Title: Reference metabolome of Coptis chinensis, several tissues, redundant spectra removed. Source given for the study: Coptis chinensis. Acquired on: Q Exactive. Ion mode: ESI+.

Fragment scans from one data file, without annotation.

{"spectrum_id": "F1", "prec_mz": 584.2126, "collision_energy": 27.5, "masses": [320.0917,584.2133], "heights": [1000,249]}

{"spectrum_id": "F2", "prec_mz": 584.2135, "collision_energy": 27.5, "masses": [320.0915,584.2130], "heights": [1000,322]}

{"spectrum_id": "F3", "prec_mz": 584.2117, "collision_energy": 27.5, "masses": [320.0916,584.2127], "heights": [1000,312]}

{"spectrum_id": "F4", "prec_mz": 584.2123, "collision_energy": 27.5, "masses": [320.0916,584.2128], "heights": [1000,338]}

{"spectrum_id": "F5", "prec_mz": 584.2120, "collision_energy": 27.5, "masses": [320.0916,584.2129], "heights": [1000,318]}

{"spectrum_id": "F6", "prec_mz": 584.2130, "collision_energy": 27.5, "masses": [320.0916,584.2128], "heights": [1000,304]}

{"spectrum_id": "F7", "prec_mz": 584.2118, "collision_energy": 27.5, "masses": [320.0916,584.2126], "heights": [1000,316]}

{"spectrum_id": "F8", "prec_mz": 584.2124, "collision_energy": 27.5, "masses": [320.0918,336.0865,584.2133], "heights": [1000,37,309]}

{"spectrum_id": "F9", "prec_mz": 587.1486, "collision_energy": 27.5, "masses": [290.0810,304.0603,318.0759,319.0836,334.1070], "heights": [71,65,89,409,1000]}

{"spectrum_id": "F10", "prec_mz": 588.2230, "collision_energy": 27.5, "masses": [292.0963,320.0916], "heights": [31,1000]}

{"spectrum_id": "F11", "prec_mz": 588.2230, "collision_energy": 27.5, "masses": [292.0963,320.0916], "heights": [31,1000]}

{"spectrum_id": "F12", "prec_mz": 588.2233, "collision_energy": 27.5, "masses": [292.0966,320.0918,336.1224,588.2249], "heights": [39,1000,34,54]}
